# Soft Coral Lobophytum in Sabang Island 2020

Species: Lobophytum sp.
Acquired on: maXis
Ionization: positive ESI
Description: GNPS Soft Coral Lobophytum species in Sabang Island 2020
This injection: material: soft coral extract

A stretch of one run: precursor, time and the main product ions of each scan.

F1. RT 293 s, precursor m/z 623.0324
dominant (>70%) | 540.0041,623.0318
major (30-70%) | 558.0160
minor (10-30%) | 393.9628,413.9694,415.9680,455.9821,475.9874,477.9840,541.0058
trace (<10%) | 289.9292,329.9482,331.9441,351.9504,373.9535,457.9780,478.9870,559.0173

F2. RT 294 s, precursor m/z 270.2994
dominant (>70%) | 270.3002
minor (10-30%) | 186.1992
trace (<10%) | 81.0359,83.0489,102.0928,135.0490,156.8637,158.9023,159.0900,173.1074,184.1848,187.2026,226.2330

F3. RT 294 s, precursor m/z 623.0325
dominant (>70%) | 540.0046,623.0321
major (30-70%) | 477.9843
minor (10-30%) | 393.9622,413.9713,415.9677,455.9830,475.9891,558.0162
trace (<10%) | 289.9294,331.9420,351.9505,457.9769,541.0091

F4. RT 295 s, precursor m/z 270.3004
dominant (>70%) | 270.3004
major (30-70%) | 186.1995
trace (<10%) | 84.9242,85.0662,98.9427,102.0945,184.1848,185.1853,187.2034,188.8987,224.9219

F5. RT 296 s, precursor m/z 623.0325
dominant (>70%) | 540.0041,623.0322
major (30-70%) | 477.9852
minor (10-30%) | 393.9619,413.9697,415.9638,455.9825,475.9890,541.0071,558.0149
trace (<10%) | 287.9329,289.9291,331.9426,351.9510,353.9459,457.9775

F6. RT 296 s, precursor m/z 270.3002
dominant (>70%) | 270.2997
major (30-70%) | 186.1991
trace (<10%) | 100.0804,102.0948,140.8904,160.8973,184.1832,187.2008,226.2320

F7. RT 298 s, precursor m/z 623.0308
dominant (>70%) | 540.0042,623.0321
major (30-70%) | 477.9854,558.0154
minor (10-30%) | 331.9422,393.9627,413.9704,415.9652,455.9829,475.9882
trace (<10%) | 287.9346,289.9299,329.9478,333.9362,351.9515,373.9549,457.9785,541.0092

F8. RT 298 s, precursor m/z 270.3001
dominant (>70%) | 270.3000
minor (10-30%) | 186.1997
trace (<10%) | 84.9253,102.0962,107.0560,119.0560,129.0398,130.9757,157.0730,158.9025,159.0919,160.9906,168.9259,184.1842,187.2031,188.8982,206.9078,224.9209

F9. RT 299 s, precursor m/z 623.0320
dominant (>70%) | 540.0042,623.0324
major (30-70%) | 477.9857,558.0167
minor (10-30%) | 331.9433,393.9631,413.9693,415.9675,455.9809,475.9899,541.0068
trace (<10%) | 269.9210,289.9298,351.9503,395.9563,457.9773,478.9867,559.0190

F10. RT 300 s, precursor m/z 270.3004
dominant (>70%) | 270.3000
major (30-70%) | 186.1992
trace (<10%) | 84.9248,98.9468,102.0968,107.0535,136.9019,147.0907,156.9602,158.1664,158.9067,160.9005,184.1825,186.9231,206.9073,226.2358,230.1242

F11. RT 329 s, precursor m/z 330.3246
dominant (>70%) | 330.3256
minor (10-30%) | 106.0533
trace (<10%) | 84.9235,88.0425,93.0362,114.8855,133.0715,145.0779,147.0871,149.0734,159.0950,175.0032,175.0886,179.0853,209.0293,220.9454,286.2969,312.3152

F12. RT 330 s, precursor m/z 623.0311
dominant (>70%) | 540.0038,623.0325
major (30-70%) | 477.9834
minor (10-30%) | 331.9416,393.9629,413.9718,415.9661,455.9815,475.9888,541.0056,558.0152
trace (<10%) | 269.9216,289.9296,351.9510,353.9441,395.9601,457.9768,478.9871
